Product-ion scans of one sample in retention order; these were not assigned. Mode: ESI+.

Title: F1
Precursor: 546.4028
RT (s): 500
166.051:14%
173.041:16%
175.119:14%
184.073:29%
207.100:22%
219.173:22%
253.150:14%
270.276:18%
304.078:14%
332.184:20%
336.881:14%
341.314:18%
343.282:22%
345.163:17%
347.716:17%
363.265:17%
429.230:14%
474.535:19%
478.340:15%
481.240:18%
491.287:16%
546.407:100%

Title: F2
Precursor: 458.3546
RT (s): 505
107.082:21%
123.123:25%
124.998:15%
153.015:23%
163.014:18%
174.057:20%
178.072:21%
180.959:18%
182.095:21%
184.072:32%
194.086:16%
201.055:17%
245.143:18%
250.104:22%
271.994:17%
322.096:17%
331.261:19%
331.909:18%
400.767:17%
422.376:22%
445.262:21%
458.354:100%

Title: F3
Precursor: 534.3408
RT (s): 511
119.082:19%
121.063:12%
124.074:15%
140.068:12%
184.072:19%
203.109:12%
213.075:26%
222.110:13%
279.152:12%
296.186:11%
297.118:12%
406.230:11%
422.216:45%
423.218:21%
424.219:18%
425.201:13%
463.354:12%
467.032:14%
475.315:11%
478.286:14%
482.503:11%
534.345:100%

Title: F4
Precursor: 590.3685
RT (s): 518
105.067:25%
154.055:16%
197.047:16%
205.088:66%
207.137:15%
216.104:23%
223.096:31%
234.149:64%
277.123:17%
279.157:25%
318.216:17%
320.150:14%
362.153:19%
415.189:15%
418.218:30%
474.278:19%
475.494:15%
478.253:17%
530.340:48%
531.345:21%
588.357:19%
590.366:100%

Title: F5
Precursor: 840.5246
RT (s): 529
127.907:7%
144.004:9%
146.981:11%
165.110:7%
184.072:100%
206.092:7%
297.021:7%
297.097:7%
336.146:7%
577.522:25%
578.517:14%
579.529:11%
605.544:7%
653.630:8%
654.623:10%
723.496:7%
724.499:8%
726.547:7%
780.579:11%
781.562:7%
782.566:23%
783.573:16%

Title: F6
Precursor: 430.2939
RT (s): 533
95.083:11%
98.914:12%
109.059:10%
111.085:12%
114.095:11%
119.089:11%
124.047:10%
131.071:11%
135.114:10%
136.114:15%
153.104:15%
163.017:11%
169.036:17%
177.119:11%
205.123:12%
216.119:15%
258.172:10%
266.141:11%
318.168:85%
319.171:24%
375.233:11%
430.295:100%

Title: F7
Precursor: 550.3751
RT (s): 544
105.071:14%
107.074:15%
143.014:31%
184.080:22%
190.130:15%
192.069:24%
192.139:15%
201.132:16%
204.142:14%
222.107:15%
235.087:17%
258.147:17%
276.159:43%
280.156:30%
304.160:24%
322.166:100%
323.169:15%
377.169:14%
378.230:42%
379.260:17%
381.715:15%
388.281:17%

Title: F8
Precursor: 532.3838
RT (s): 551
121.100:15%
137.055:16%
138.930:15%
139.073:45%
149.058:41%
150.849:15%
151.042:16%
167.069:20%
185.081:20%
193.051:33%
194.050:18%
195.063:21%
211.062:26%
213.075:100%
214.077:25%
231.086:15%
249.116:26%
263.122:23%
305.290:15%
331.240:17%
423.202:16%
475.310:17%

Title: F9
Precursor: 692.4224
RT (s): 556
104.108:8%
137.079:8%
144.076:7%
166.082:8%
184.074:39%
210.115:10%
239.232:7%
260.126:7%
305.151:9%
344.212:7%
374.148:11%
409.191:8%
420.275:6%
446.190:11%
447.290:7%
476.261:7%
549.488:9%
551.511:9%
552.500:7%
670.956:7%
688.631:7%
692.423:100%

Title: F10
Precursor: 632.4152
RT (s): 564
101.065:14%
145.063:13%
205.086:43%
209.081:28%
223.100:14%
223.136:11%
224.102:13%
233.080:27%
249.122:12%
251.090:65%
252.094:16%
264.125:13%
269.102:22%
308.148:36%
325.167:30%
381.232:14%
461.270:16%
572.389:24%
573.391:24%
575.356:18%
630.394:29%
632.413:100%

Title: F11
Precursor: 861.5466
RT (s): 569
86.093:21%
184.071:58%
233.185:27%
262.048:22%
265.992:22%
282.088:23%
284.991:21%
415.172:74%
441.286:21%
463.304:27%
471.224:55%
496.235:21%
527.305:62%
582.258:25%
603.535:100%
604.544:25%
673.604:27%
675.353:26%
675.624:55%
675.727:21%
676.648:21%
858.611:30%

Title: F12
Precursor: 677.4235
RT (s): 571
114.065:16%
118.085:15%
133.102:14%
165.112:25%
279.090:24%
281.087:15%
297.141:17%
362.171:15%
393.154:17%
398.831:17%
465.249:15%
505.276:44%
506.286:19%
562.341:18%
565.301:17%
617.402:23%
617.479:14%
618.401:17%
636.419:16%
675.411:17%
675.465:26%
677.420:100%

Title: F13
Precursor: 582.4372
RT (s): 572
140.069:11%
176.059:11%
181.049:21%
203.106:10%
207.066:14%
210.111:20%
232.121:11%
238.106:100%
239.112:25%
249.152:10%
252.123:11%
253.067:11%
256.115:31%
261.106:11%
320.148:14%
321.155:12%
360.150:10%
360.188:11%
405.264:11%
454.165:11%
546.855:10%
579.381:11%

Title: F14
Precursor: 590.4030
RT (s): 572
89.064:15%
119.087:13%
133.086:18%
138.053:11%
186.095:11%
223.148:12%
224.093:11%
228.009:12%
236.066:11%
253.075:10%
310.309:15%
311.300:11%
366.152:18%
419.241:20%
478.278:33%
479.271:19%
480.279:15%
481.263:11%
576.094:11%
587.543:21%
588.554:16%
590.403:100%

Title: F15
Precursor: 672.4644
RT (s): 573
98.056:13%
161.083:15%
178.141:13%
207.099:29%
233.078:24%
245.137:13%
246.148:17%
247.152:14%
261.072:24%
264.267:14%
279.086:100%
280.092:20%
293.132:13%
297.097:36%
300.185:14%
325.276:20%
336.141:22%
352.149:23%
353.162:18%
499.309:18%
562.336:13%
670.429:38%

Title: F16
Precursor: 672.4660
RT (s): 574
132.097:16%
133.102:10%
161.096:17%
163.078:10%
173.094:10%
184.207:10%
205.084:20%
219.070:11%
233.081:11%
235.096:28%
251.091:16%
261.076:20%
262.080:10%
279.087:100%
280.092:18%
297.097:73%
298.099:20%
324.158:9%
325.165:10%
353.161:11%
558.295:12%
670.425:52%

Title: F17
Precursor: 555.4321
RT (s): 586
101.070:13%
107.046:13%
124.110:10%
162.131:16%
163.112:17%
166.096:19%
180.137:11%
190.121:39%
197.077:16%
206.117:14%
208.137:14%
216.103:10%
218.118:19%
234.112:25%
235.112:9%
236.128:100%
237.133:16%
252.124:13%
254.139:48%
391.280:26%
443.291:13%
446.249:10%

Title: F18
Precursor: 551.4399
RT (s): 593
151.121:34%
175.114:26%
179.120:48%
202.121:84%
203.127:20%
220.137:32%
225.123:96%
226.124:20%
234.110:22%
243.134:79%
248.129:85%
249.131:19%
266.137:21%
292.223:19%
309.256:22%
310.262:19%
337.252:55%
355.258:100%
356.260:27%
467.391:32%
486.358:29%
551.442:33%

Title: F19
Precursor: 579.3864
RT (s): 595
101.093:12%
124.996:11%
142.914:11%
147.064:10%
161.131:10%
187.132:13%
195.068:14%
240.124:10%
250.117:10%
253.097:10%
309.133:15%
391.175:11%
465.247:29%
466.250:24%
467.262:26%
467.500:11%
470.371:13%
519.375:10%
521.325:13%
524.323:11%
577.373:67%
579.386:100%

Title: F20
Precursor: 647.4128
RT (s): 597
101.068:29%
123.114:20%
133.102:11%
206.121:12%
216.136:12%
235.131:49%
236.136:15%
263.127:40%
264.270:55%
281.140:29%
282.052:11%
425.045:12%
455.047:11%
475.268:26%
537.294:11%
538.355:12%
587.394:18%
588.398:16%
644.411:15%
645.453:12%
645.469:20%
647.415:100%

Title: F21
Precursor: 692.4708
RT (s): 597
184.074:42%
203.115:7%
228.085:14%
257.158:7%
284.153:13%
362.155:13%
390.259:7%
396.272:8%
414.294:8%
498.344:10%
521.327:9%
554.839:7%
580.355:7%
610.474:12%
632.446:43%
633.455:15%
634.448:12%
686.638:7%
688.640:9%
689.443:8%
689.620:11%
692.471:100%

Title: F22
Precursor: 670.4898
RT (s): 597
182.080:42%
211.060:46%
229.089:32%
235.095:33%
255.086:24%
256.156:24%
264.271:85%
279.087:100%
297.092:51%
302.163:25%
307.157:28%
311.146:36%
311.297:24%
340.209:28%
353.162:43%
368.282:26%
396.276:47%
397.287:30%
453.344:24%
498.346:25%
610.468:73%
611.468:42%

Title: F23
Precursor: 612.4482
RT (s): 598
97.098:14%
122.934:14%
147.079:14%
189.088:16%
192.090:16%
205.085:18%
207.102:22%
208.103:14%
233.082:26%
235.101:44%
236.097:39%
251.087:18%
261.076:32%
261.119:14%
275.345:14%
279.087:100%
295.161:15%
297.100:19%
299.105:17%
324.169:27%
353.159:21%
609.344:18%

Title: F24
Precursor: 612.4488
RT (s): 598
113.128:9%
135.117:11%
149.082:9%
161.098:10%
189.087:13%
190.059:8%
205.109:10%
207.102:26%
219.131:8%
220.094:9%
233.080:15%
235.097:28%
236.098:9%
247.092:11%
251.087:15%
253.106:9%
279.086:100%
279.132:9%
281.105:9%
297.091:15%
353.277:10%
593.578:8%

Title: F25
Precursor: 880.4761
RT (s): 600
104.102:18%
124.089:15%
129.866:16%
184.079:29%
220.138:15%
228.138:15%
231.129:19%
283.017:26%
284.003:23%
287.021:17%
305.982:100%
306.983:24%
307.081:25%
339.287:17%
341.308:19%
348.143:14%
471.199:15%
603.535:33%
781.546:17%
810.620:16%
878.534:19%
880.475:80%

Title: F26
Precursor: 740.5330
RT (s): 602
101.068:13%
146.982:12%
161.131:13%
164.004:21%
184.072:32%
301.177:9%
313.272:9%
333.222:10%
341.303:12%
380.231:14%
467.305:10%
491.349:11%
551.368:10%
599.510:13%
601.524:11%
603.534:100%
604.523:10%
663.493:39%
664.493:23%
665.517:12%
685.481:9%
697.471:11%

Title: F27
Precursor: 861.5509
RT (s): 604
415.175:100%
416.179:30%
471.238:78%
472.244:29%
527.302:85%
528.305:56%
563.227:29%
564.230:13%
581.237:40%
582.241:20%
583.362:13%
619.292:14%
620.293:7%
637.299:29%
638.302:11%
675.349:18%
677.355:9%
731.417:20%
732.415:8%
858.533:12%
859.542:12%
861.550:16%

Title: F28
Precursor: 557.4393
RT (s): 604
105.022:7%
183.210:6%
217.809:5%
231.109:6%
232.136:6%
320.251:6%
327.200:6%
328.021:8%
359.208:5%
363.167:5%
363.201:6%
393.159:4%
402.336:6%
447.332:6%
501.746:7%
526.858:8%
536.866:8%
539.231:6%
543.004:5%
554.562:5%
555.560:4%
557.439:100%

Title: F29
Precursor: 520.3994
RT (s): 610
68.894:7%
145.104:8%
149.096:16%
163.111:10%
167.100:6%
181.122:10%
182.122:9%
187.154:6%
190.120:7%
191.107:23%
204.133:7%
209.119:13%
232.134:8%
233.136:9%
250.143:100%
251.151:16%
278.137:24%
279.137:8%
296.151:36%
408.273:11%
409.281:8%
520.398:65%

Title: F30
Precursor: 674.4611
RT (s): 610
102.071:15%
151.105:15%
195.098:14%
239.095:19%
248.124:18%
250.142:34%
267.124:20%
279.083:14%
293.169:17%
294.133:54%
295.139:26%
308.210:14%
335.223:31%
397.280:18%
421.257:35%
477.321:24%
480.327:16%
502.317:15%
617.407:16%
671.465:16%
672.456:29%
674.461:100%

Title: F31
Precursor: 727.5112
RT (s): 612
85.103:15%
123.116:26%
149.130:16%
184.068:100%
205.202:18%
291.083:16%
308.286:19%
334.144:17%
337.280:59%
339.286:46%
339.356:17%
342.782:16%
351.147:15%
382.433:16%
392.289:33%
393.290:27%
585.534:17%
587.541:21%
589.547:29%
658.614:17%
699.690:15%
725.498:17%

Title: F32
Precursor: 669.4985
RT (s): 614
205.087:15%
234.151:16%
250.143:47%
251.091:32%
252.091:13%
264.268:100%
265.270:26%
269.105:32%
270.095:17%
283.295:14%
294.133:23%
306.205:19%
308.147:25%
325.169:13%
326.164:14%
382.219:17%
383.230:17%
605.402:15%
610.467:29%
611.465:16%
630.612:15%
669.494:17%

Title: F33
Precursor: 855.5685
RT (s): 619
105.053:16%
146.983:15%
179.100:16%
184.072:46%
188.115:17%
190.098:18%
267.999:19%
282.278:15%
300.160:19%
305.977:17%
387.232:28%
388.245:16%
415.223:27%
438.284:17%
477.402:16%
546.344:22%
601.283:19%
611.562:17%
658.650:21%
790.562:19%
795.547:15%
855.567:100%

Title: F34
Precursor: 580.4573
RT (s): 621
101.068:25%
179.068:25%
190.122:20%
192.143:36%
197.081:30%
207.065:68%
220.101:17%
225.075:80%
230.751:16%
236.130:21%
262.112:22%
264.122:61%
265.128:28%
295.307:15%
298.146:18%
363.167:15%
441.217:26%
497.281:100%
498.289:44%
516.307:15%
539.322:38%
540.333:21%

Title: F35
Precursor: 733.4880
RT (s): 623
184.073:100%
185.078:7%
279.082:9%
298.100:7%
339.301:7%
431.280:3%
561.339:11%
562.350:5%
563.376:3%
589.509:4%
590.518:6%
591.525:6%
591.559:7%
604.469:4%
608.382:4%
621.370:6%
622.361:6%
665.325:3%
674.477:5%
730.529:8%
731.528:5%
733.490:37%

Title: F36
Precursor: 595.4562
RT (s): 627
97.072:7%
101.065:31%
102.071:8%
190.119:9%
192.140:7%
216.101:13%
218.114:11%
221.151:10%
234.114:12%
236.102:7%
236.129:7%
262.108:32%
263.119:11%
264.123:41%
264.309:8%
265.163:7%
281.121:10%
290.178:7%
327.338:8%
334.231:7%
412.172:9%
595.452:100%

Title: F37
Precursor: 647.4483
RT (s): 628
150.076:4%
152.126:4%
182.055:4%
209.080:5%
230.015:5%
253.074:6%
254.068:7%
264.296:4%
266.284:4%
279.100:6%
292.220:4%
297.199:4%
403.377:4%
423.198:6%
461.083:4%
519.367:4%
535.323:21%
536.332:6%
644.618:5%
645.448:5%
645.609:5%
647.451:100%

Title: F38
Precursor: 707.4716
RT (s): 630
97.079:9%
118.087:12%
127.083:8%
127.119:8%
184.073:25%
188.143:8%
204.133:11%
204.893:8%
205.146:9%
207.100:8%
215.073:11%
251.096:10%
279.083:12%
320.184:8%
334.148:8%
494.369:8%
563.537:9%
646.459:18%
647.468:11%
669.428:13%
705.465:8%
707.468:100%

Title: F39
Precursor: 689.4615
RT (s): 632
101.073:13%
117.055:15%
153.118:12%
184.070:15%
199.092:12%
224.109:12%
235.130:22%
263.127:17%
264.267:12%
273.110:12%
281.138:13%
298.140:13%
309.132:27%
325.204:12%
347.154:13%
547.010:13%
549.481:14%
618.526:15%
620.257:13%
687.472:13%
687.550:13%
689.461:100%

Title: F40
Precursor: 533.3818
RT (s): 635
101.069:11%
147.112:10%
152.075:11%
177.127:9%
221.178:10%
265.180:9%
281.298:18%
282.279:100%
282.329:12%
283.193:9%
299.304:16%
309.318:9%
310.312:10%
318.837:10%
339.254:10%
378.303:12%
379.302:10%
381.819:10%
421.257:17%
423.276:9%
531.418:10%
533.384:33%

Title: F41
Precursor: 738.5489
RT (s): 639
146.979:15%
163.075:29%
184.073:59%
191.062:18%
207.060:16%
210.118:18%
258.142:20%
309.293:17%
361.272:24%
391.292:16%
577.522:20%
597.484:18%
600.499:17%
675.491:17%
697.501:24%
731.094:17%
734.506:16%
735.491:38%
736.483:17%
736.635:18%
736.673:20%
738.545:100%

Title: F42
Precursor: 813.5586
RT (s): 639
61.052:9%
87.047:10%
117.091:14%
146.981:11%
184.073:100%
185.079:9%
186.076:9%
207.996:13%
229.145:12%
264.266:11%
278.123:13%
341.192:9%
362.163:9%
444.327:9%
617.611:12%
643.518:11%
751.515:10%
752.535:12%
754.526:12%
809.582:10%
810.588:31%
813.561:18%

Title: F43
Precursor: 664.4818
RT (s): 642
110.873:14%
151.142:14%
234.154:15%
239.155:13%
252.269:31%
260.129:15%
261.049:14%
264.269:55%
265.273:22%
274.173:14%
278.136:13%
282.277:19%
282.313:14%
390.258:21%
440.226:34%
462.494:14%
492.334:21%
552.356:27%
661.471:33%
662.492:34%
662.626:16%
664.482:100%

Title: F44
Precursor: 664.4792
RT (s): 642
130.156:12%
150.081:13%
252.275:15%
260.133:19%
264.270:49%
265.273:17%
278.141:15%
282.278:46%
337.215:14%
342.871:14%
440.226:19%
441.237:16%
550.377:31%
552.359:45%
553.355:24%
562.414:15%
604.469:13%
661.464:45%
661.606:21%
662.493:81%
662.634:19%
664.478:100%

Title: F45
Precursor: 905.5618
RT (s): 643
111.122:10%
152.934:10%
221.082:11%
287.129:16%
349.135:14%
350.134:18%
351.154:12%
405.188:17%
406.262:12%
423.202:24%
423.240:14%
436.203:10%
494.405:15%
621.441:10%
782.566:12%
840.543:10%
842.591:12%
845.548:12%
902.601:68%
902.680:21%
903.598:41%
905.559:100%

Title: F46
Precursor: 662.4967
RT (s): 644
87.064:15%
101.071:15%
109.099:18%
216.155:15%
264.266:18%
270.113:21%
270.812:13%
283.814:14%
306.138:20%
372.249:19%
388.083:14%
426.353:16%
438.248:20%
450.302:15%
548.377:15%
549.341:15%
550.373:39%
552.365:12%
602.430:20%
660.484:27%
660.644:33%
662.497:100%

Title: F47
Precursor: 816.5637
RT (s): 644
184.074:77%
208.001:14%
259.101:12%
283.118:14%
305.101:16%
322.115:12%
323.115:58%
324.118:15%
341.202:11%
343.145:14%
362.168:15%
379.176:26%
379.229:11%
380.179:16%
591.503:11%
634.613:12%
674.610:12%
753.563:14%
759.504:22%
813.560:85%
814.551:75%
816.556:100%

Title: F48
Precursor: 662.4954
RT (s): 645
109.107:12%
116.063:10%
210.118:13%
262.010:10%
262.152:11%
264.266:25%
272.972:13%
316.193:15%
334.200:14%
366.433:11%
372.251:10%
380.211:18%
439.268:13%
540.696:10%
550.368:15%
551.375:16%
552.346:27%
553.359:18%
624.457:10%
660.467:19%
660.639:13%
662.495:100%

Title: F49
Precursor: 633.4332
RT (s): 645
109.099:15%
195.093:14%
197.078:16%
204.085:15%
216.122:15%
224.058:14%
239.050:19%
262.251:18%
264.269:57%
271.208:17%
282.271:22%
297.210:15%
299.222:17%
321.124:16%
521.303:36%
522.324:17%
522.383:14%
529.989:18%
596.264:14%
630.600:23%
631.445:18%
633.435:100%

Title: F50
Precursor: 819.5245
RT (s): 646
184.072:9%
259.093:5%
277.111:3%
281.102:3%
283.120:6%
293.177:4%
305.108:8%
306.103:5%
323.113:16%
325.132:4%
380.182:4%
423.224:3%
701.501:4%
708.412:4%
757.539:5%
759.501:10%
760.507:10%
761.521:4%
815.551:5%
816.562:26%
817.569:27%
819.526:100%

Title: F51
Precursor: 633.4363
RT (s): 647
89.056:7%
101.072:9%
147.115:7%
170.090:8%
179.178:7%
195.066:7%
198.090:7%
221.048:7%
240.072:8%
241.069:12%
252.263:7%
255.243:8%
264.268:17%
265.267:8%
331.968:7%
463.312:7%
521.313:41%
522.316:12%
523.325:11%
578.369:7%
630.458:9%
633.437:100%

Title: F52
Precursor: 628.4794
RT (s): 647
115.035:19%
149.059:13%
150.064:12%
167.067:21%
177.054:12%
190.122:11%
193.053:27%
195.066:20%
196.070:19%
221.046:26%
221.140:12%
222.049:13%
233.028:11%
239.054:100%
241.074:24%
254.079:13%
255.230:12%
257.066:23%
295.119:30%
313.124:13%
399.353:14%
489.142:12%

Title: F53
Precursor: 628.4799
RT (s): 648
87.046:15%
133.080:14%
149.060:34%
163.111:15%
177.054:17%
179.037:15%
193.048:22%
195.065:32%
197.078:24%
211.063:31%
221.046:45%
239.057:100%
240.059:27%
241.076:17%
251.128:20%
255.120:16%
257.069:21%
278.117:17%
295.121:39%
303.235:14%
313.128:33%
485.254:14%

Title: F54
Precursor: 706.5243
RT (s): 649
87.042:13%
117.091:13%
132.095:13%
184.073:42%
185.071:13%
205.086:15%
216.134:11%
225.109:15%
266.138:14%
266.281:11%
306.253:13%
334.126:14%
339.300:12%
370.141:19%
419.355:11%
482.277:25%
563.514:12%
594.403:26%
595.402:19%
702.510:17%
703.510:36%
706.520:100%

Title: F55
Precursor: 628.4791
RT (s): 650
107.049:12%
123.077:14%
149.058:35%
151.073:11%
169.051:24%
194.064:11%
195.065:30%
196.069:12%
213.079:14%
221.044:58%
223.062:32%
239.056:100%
240.055:18%
241.072:38%
242.081:16%
242.279:13%
257.068:24%
282.276:11%
294.980:12%
313.130:40%
521.317:11%
599.384:14%

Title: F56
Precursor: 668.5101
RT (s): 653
75.017:11%
163.111:11%
179.124:13%
189.087:18%
203.129:12%
205.083:16%
233.085:19%
235.096:28%
252.094:12%
253.264:11%
261.077:24%
262.100:11%
264.268:23%
266.320:12%
279.089:100%
280.093:21%
282.252:11%
297.102:28%
313.302:11%
454.341:12%
665.475:16%
666.583:24%

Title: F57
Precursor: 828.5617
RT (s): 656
101.069:23%
102.069:14%
118.083:13%
124.088:13%
147.069:13%
168.919:16%
184.077:17%
228.018:12%
334.168:22%
340.218:14%
353.154:15%
355.077:16%
369.174:12%
392.175:13%
395.132:15%
551.286:13%
647.508:15%
759.576:22%
773.503:20%
825.611:18%
825.664:17%
828.560:100%

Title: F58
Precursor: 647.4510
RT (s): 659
190.125:20%
193.048:30%
211.060:45%
244.136:12%
245.117:20%
262.256:14%
264.268:17%
282.284:15%
304.154:17%
304.207:15%
322.168:13%
323.177:18%
350.156:16%
406.224:20%
416.281:29%
423.203:14%
434.291:15%
462.283:17%
535.325:37%
536.334:15%
589.443:13%
647.449:100%

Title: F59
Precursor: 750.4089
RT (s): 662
109.062:6%
164.009:8%
184.075:13%
209.086:6%
253.072:11%
268.840:5%
361.279:13%
486.222:6%
605.546:8%
616.555:6%
707.503:6%
709.382:100%
709.498:6%
710.387:50%
711.384:50%
711.462:8%
712.382:19%
727.403:7%
746.497:6%
747.501:7%
747.647:8%
748.530:15%

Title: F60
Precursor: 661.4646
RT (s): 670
121.154:12%
132.992:12%
148.088:12%
149.072:14%
153.094:13%
177.179:12%
183.064:14%
208.086:17%
213.076:12%
244.126:14%
253.106:18%
271.185:14%
288.126:11%
298.970:12%
338.204:11%
475.268:12%
477.329:28%
487.295:12%
599.418:13%
658.497:12%
659.483:12%
661.464:100%

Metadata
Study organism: Homo sapiens
MS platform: maXis
Preparation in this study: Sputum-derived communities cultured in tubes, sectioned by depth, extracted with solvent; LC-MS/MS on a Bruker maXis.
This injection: treatment: tobramycin; material: sputum culture section
Dataset: 3D WinCF Tubes
MassIVE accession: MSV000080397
